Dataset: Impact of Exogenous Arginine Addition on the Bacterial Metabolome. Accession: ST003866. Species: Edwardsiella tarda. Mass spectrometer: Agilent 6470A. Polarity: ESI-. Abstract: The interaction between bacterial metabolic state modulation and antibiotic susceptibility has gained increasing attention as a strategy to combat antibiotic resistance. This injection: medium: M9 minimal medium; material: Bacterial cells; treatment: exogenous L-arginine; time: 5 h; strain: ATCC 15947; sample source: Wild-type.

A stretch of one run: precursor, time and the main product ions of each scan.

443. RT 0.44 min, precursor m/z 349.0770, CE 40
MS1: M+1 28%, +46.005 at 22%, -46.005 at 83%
strong | 221.2209
medium | 284.3181, 221.8482, 181.1222

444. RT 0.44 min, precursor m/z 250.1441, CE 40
strong | 218.9234, 250.1429
medium | 106.9697, 240.1077

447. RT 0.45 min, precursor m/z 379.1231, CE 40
strong | 218.7661
medium | 305.6882

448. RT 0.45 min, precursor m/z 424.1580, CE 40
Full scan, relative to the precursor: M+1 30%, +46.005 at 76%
strong | 221.1706, 188.6018, 72.3998
medium | 125.4288, 60.6184, 64.8282, 98.4797, 119.3324

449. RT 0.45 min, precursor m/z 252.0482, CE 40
strong | 220.7073, 113.0231
medium | 171.0290, 61.4053, 117.4382, 97.1698

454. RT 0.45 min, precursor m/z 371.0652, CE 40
strong | 223.0283, 149.0087, 253.1501, 53.9108

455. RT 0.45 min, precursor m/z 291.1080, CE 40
strong | 222.4994, 258.8044, 212.4492, 288.5657, 66.1163, 112.1387, 51.5806, 137.7385, 149.1265, 53.4977

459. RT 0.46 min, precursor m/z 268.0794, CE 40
strong | 224.8047, 224.7826, 88.0611, 233.9259

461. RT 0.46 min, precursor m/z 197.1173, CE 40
strong | 182.0721, 111.0075, 197.1162, 95.0125, 139.0026, 182.0213, 125.0235, 137.0227, 97.0275, 126.0195, 168.0278, 109.0283

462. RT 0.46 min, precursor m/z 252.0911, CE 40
strong | 223.9096, 117.1590, 198.1682, 120.9509

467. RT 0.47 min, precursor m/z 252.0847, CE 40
strong | 113.0233, 224.7895, 224.1398, 160.8701, 224.8105, 160.0996, 155.0349

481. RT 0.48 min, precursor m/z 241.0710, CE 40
strong | 224.8085, 241.0720, 83.1129, 224.7855, 202.1683, 99.0305, 221.8553

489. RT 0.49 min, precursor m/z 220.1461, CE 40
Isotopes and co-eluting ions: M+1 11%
strong | 220.1463
medium | 205.1228
weak | 148.0518, 55.0383, 55.0355, 63.9170, 80.9212

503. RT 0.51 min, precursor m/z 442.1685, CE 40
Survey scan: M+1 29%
strong | 218.5927, 224.7969, 376.7570, 102.1457, 81.6610, 58.1994, 79.8301, 185.6473

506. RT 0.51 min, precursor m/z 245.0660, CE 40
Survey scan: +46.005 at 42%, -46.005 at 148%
strong | 222.1951, 222.1701, 245.0671, 99.0075

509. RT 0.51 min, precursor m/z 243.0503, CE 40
strong | 219.6761, 219.6504, 243.0499, 111.0075
medium | 70.3450, 66.5167, 51.5027, 82.5632

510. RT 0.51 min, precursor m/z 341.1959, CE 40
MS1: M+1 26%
strong | 341.1960, 267.1241, 117.1231, 84.0297, 127.8601

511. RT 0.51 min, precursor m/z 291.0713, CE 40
strong | 224.8061, 224.7835, 139.0030, 73.0010, 60.9344

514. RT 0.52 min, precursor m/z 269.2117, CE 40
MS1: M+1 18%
strong | 269.2123
medium | 224.8058, 224.7822, 230.0204, 264.8770, 220.8082

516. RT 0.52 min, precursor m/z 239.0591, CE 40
strong | 223.0283
medium | 222.8965, 214.2745, 209.0491, 196.0198, 142.9665

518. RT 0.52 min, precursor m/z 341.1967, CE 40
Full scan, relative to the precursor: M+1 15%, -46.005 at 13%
strong | 223.7681, 341.1966, 267.1243, 196.0904

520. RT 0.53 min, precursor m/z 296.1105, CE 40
strong | 224.7838, 224.8073, 149.0089, 81.0659, 232.9545

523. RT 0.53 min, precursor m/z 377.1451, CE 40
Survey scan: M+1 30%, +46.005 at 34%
strong | 224.7940, 219.2056, 219.2576, 79.0178, 138.9215, 83.0362, 83.9552

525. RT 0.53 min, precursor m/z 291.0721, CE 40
strong | 220.4087
medium | 221.7891, 88.7356, 59.0128, 208.8670, 58.5100, 69.3955

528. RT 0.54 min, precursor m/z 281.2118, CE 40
strong | 281.2126, 224.7944
medium | 141.0645, 59.9751

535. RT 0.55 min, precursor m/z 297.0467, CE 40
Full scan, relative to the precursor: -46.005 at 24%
strong | 297.0449, 220.1850, 149.0085
medium | 264.9846, 234.0452, 87.0078, 218.1765

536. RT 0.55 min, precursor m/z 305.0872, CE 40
strong | 223.2274, 99.0075, 165.9176, 259.0984

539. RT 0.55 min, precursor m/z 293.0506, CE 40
strong | 224.7975, 205.9959, 85.9899, 140.8264

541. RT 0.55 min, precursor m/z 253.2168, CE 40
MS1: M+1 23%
strong | 221.1940, 253.2175
medium | 107.4192, 60.4441, 120.3253

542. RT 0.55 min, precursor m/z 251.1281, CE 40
strong | 223.9362, 109.5596, 237.2408, 117.3209, 67.7564, 55.8354

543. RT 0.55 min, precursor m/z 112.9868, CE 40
strong | 89.2463, 58.6486, 61.6722

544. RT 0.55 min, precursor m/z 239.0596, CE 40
strong | 224.7862, 224.8083, 57.3522, 65.1520, 50.0859

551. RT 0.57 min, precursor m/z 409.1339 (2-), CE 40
strong | 174.8778, 352.7986, 218.8681, 308.8088, 130.8876, 364.7984, 264.8188, 262.8583
medium | 320.8087, 280.8681, 252.8188, 370.8092, 236.8786, 263.7753, 176.8570, 175.8491, 280.8140, 87.9241, 103.9191, 284.8089, 236.8233, 178.8728, 234.8081, 282.7930, 353.8016, 326.8204
weak | 162.8775, 268.8148

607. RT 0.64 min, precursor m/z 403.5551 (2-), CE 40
strong | 78.9578, 134.0459, 218.4346
medium | 146.9378, 102.9477, 403.5544, 190.9278, 158.9239, 382.5495, 100.9523, 267.2335, 144.9426, 728.1553, 339.0786, 145.9403, 96.9685
weak | 101.9507, 188.9321, 212.8309, 303.4450, 99.9246, 210.9982, 189.9314, 162.7709, 58.9576, 466.4040, 165.9289, 87.9244

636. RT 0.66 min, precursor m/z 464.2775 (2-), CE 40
strong | 267.2326, 464.2783
medium | 220.1095, 283.8010, 220.1363, 174.9561, 267.8062, 833.3110, 307.8018, 87.5086, 196.0367
weak | 419.6631, 263.7693, 165.9658, 172.8636, 293.0684, 190.9265, 151.1264, 165.9841, 166.1190, 165.5504, 193.1555

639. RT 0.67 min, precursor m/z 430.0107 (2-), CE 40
strong | 78.9578
medium | 219.7706, 219.7444, 99.9242, 479.9420, 422.6390, 705.4631
weak | 184.8778, 111.3138, 230.8541, 315.0511, 158.0733, 128.2710, 239.8125, 153.7498, 80.7734, 169.2213

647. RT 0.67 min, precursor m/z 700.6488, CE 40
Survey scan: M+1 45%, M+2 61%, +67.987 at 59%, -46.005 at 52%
strong | 102.9473, 146.9373, 190.9281
medium | 145.9619, 171.7865

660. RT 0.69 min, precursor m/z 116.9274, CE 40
strong | 116.9277
medium | 99.9247
weak | 100.9249, 73.0284, 59.0126

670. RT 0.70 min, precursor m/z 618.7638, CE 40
strong | 146.9375, 190.9279, 102.9474
medium | 550.3109, 501.2258, 489.9846, 206.2241, 182.9686

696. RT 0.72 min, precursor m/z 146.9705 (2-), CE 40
strong | 102.9476, 87.9241
medium | 58.9577
weak | 221.5723, 103.9191, 105.9346, 90.9326, 123.9452, 102.9265, 118.9656, 102.3128, 229.7508, 54.0049

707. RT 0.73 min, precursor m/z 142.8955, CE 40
strong | 98.9054, 75.0076, 128.0104, 112.0077

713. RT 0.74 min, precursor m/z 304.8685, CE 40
strong | 158.9776, 130.9826, 103.9191, 102.9478, 118.9426, 260.8780, 162.9321, 87.9238, 101.9235
medium | 146.9379, 114.9875, 191.8638, 74.9525, 130.9423, 174.9550, 193.8800, 215.8655, 260.8178, 99.9248, 173.8533, 246.8103, 190.9276, 214.8304, 204.9267, 159.8937, 215.8280, 140.0249, 85.9287

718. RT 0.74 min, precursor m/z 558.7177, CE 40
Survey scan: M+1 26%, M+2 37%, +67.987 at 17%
strong | 364.7966, 174.8779, 330.1994, 329.2498, 358.9907, 244.7754, 140.1795

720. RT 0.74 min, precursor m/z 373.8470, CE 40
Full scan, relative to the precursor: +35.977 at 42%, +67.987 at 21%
strong | 219.0383
medium | 305.8600, 248.1386, 267.2250

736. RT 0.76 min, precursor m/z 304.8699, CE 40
strong | 158.9777, 130.9825, 260.8785, 162.9327, 87.9242, 102.9479, 118.9427, 103.9191, 130.9425, 146.9380
medium | 74.9527, 101.9237, 174.9548, 99.9246, 146.9594, 260.8189, 102.9871, 248.9194, 175.8682, 114.9875, 159.8927, 191.8636, 85.9290, 140.0330, 229.1889, 246.8103, 215.8656, 193.8808

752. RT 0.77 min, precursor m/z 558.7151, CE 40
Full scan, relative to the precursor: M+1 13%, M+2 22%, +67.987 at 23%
strong | 221.0753, 389.3562, 285.7391, 174.8775
medium | 194.1156, 55.9914

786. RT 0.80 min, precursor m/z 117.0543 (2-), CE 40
strong | 99.9246
medium | 100.9248

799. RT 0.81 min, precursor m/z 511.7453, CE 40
strong | 218.1149, 218.1615, 224.8113, 297.8251, 224.8342, 494.0266, 113.9754

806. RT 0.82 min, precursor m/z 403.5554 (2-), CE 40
strong | 78.9577, 267.2327, 221.6118, 146.9380, 199.8510, 99.9249, 102.9476, 190.9276, 134.0459, 257.8550
medium | 145.9402, 382.0749, 528.6699, 379.0366, 350.3244, 88.0275, 762.9929, 151.4480, 70.5175, 61.3630, 62.6412

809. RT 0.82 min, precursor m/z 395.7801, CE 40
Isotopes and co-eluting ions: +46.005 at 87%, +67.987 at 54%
strong | 283.8020, 227.2014, 149.0904, 64.9806, 55.9413, 163.1371

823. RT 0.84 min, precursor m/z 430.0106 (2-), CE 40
strong | 78.9578
medium | 219.8911, 219.9182, 362.7843, 172.8618, 232.0007, 99.9246, 152.2074
weak | 83.0509, 228.3258, 99.3268, 138.5510, 301.5431, 122.5429
